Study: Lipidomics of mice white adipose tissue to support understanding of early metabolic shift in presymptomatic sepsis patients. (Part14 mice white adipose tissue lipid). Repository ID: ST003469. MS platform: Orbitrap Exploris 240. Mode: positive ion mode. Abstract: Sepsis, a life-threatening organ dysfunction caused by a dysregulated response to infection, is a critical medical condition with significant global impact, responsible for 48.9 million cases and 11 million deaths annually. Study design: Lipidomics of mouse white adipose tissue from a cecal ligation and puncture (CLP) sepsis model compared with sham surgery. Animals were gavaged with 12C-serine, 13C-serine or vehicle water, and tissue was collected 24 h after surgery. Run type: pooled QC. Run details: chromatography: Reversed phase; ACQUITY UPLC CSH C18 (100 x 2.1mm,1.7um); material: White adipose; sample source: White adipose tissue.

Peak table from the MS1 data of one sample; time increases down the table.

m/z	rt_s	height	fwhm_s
761.129	452	1.0e6	7
886.259	452	9.6e5	10
727.143	452	6.8e5	7
788.233	453	3.1e6	7
972.168	453	9.5e5	9
704.558	453	8.9e5	14
356.070	453	6.5e5	7
728.144	453	6.4e5	6
202.078	454	7.4e6	15
912.200	454	2.6e6	8
914.196	454	2.1e6	8
834.219	454	1.7e6	6
821.258	454	1.5e6	6
841.153	454	8.9e5	9
854.337	454	7.9e5	5
879.243	454	4.0e6	8
878.242	454	3.9e6	7
706.595	454	2.1e6	9
203.086	454	1.7e6	14
355.070	454	1.3e6	9
802.161	455	1.7e6	10
714.249	455	6.6e5	9
864.230	456	3.2e6	9
877.157	456	2.4e6	10
893.256	456	2.3e6	8
913.199	456	2.2e6	8
822.179	456	1.7e6	8
892.255	456	1.6e6	7
518.493	456	1.2e6	7
745.152	456	7.2e5	5
705.591	456	4.4e6	10
801.160	456	2.0e6	14
729.123	456	7.9e5	6
842.154	456	7.5e5	9
830.567	456	6.9e5	13
609.592	456	6.1e5	7
790.537	457	5.6e6	9
858.130	457	6.7e5	9
536.504	458	2.3e6	7
1062.230	458	1.9e6	9
1061.236	458	1.5e6	8
812.544	458	3.5e6	9
1060.236	458	1.4e6	8
820.585	458	9.0e5	9
792.543	459	1.0e6	11
651.146	459	6.7e5	3
986.218	460	2.0e6	10
766.575	460	1.0e6	8
834.295	460	1.6e6	8
720.553	460	1.1e6	9
781.187	461	7.5e6	9
832.295	461	2.9e6	8
784.186	461	2.4e6	10
987.218	461	2.0e6	11
711.204	461	1.7e6	8
652.550	461	1.1e6	8
579.105	461	9.6e5	9
698.512	461	7.7e5	11
831.658	461	7.2e5	10
790.575	462	7.1e6	8
758.222	462	2.3e6	8
686.182	462	1.9e6	8
725.165	462	1.8e6	7
842.522	462	1.1e6	10
580.107	462	6.6e5	9
802.247	462	3.4e6	8
862.287	462	2.8e6	10
790.249	462	1.6e6	9
791.249	462	1.5e6	8
783.186	463	5.1e6	9
746.192	463	5.0e6	8
796.525	463	1.4e6	8
759.663	463	7.9e5	8
783.228	463	7.7e5	8
797.162	463	8.2e6	9
780.551	463	6.1e6	9
782.188	463	5.9e6	9
821.279	463	3.8e6	9
762.581	463	1.3e6	9
785.186	463	1.2e6	8
835.605	463	7.0e5	16
833.295	464	2.1e6	7
985.236	464	1.0e6	9
838.560	464	8.3e5	7
667.177	465	1.8e6	9
660.496	465	6.4e5	10
650.535	465	1.0e6	7
984.236	465	1.0e6	19
736.585	466	1.7e6	10
893.303	467	6.7e5	16
690.507	467	1.4e6	9
879.286	468	1.0e6	9
852.249	469	6.7e6	5
687.220	469	3.2e6	12
1000.269	469	1.7e6	9
1076.285	469	1.2e6	8
892.302	469	1.0e6	17
906.314	470	1.9e6	8
710.512	470	1.4e6	8
1075.288	470	1.1e6	9
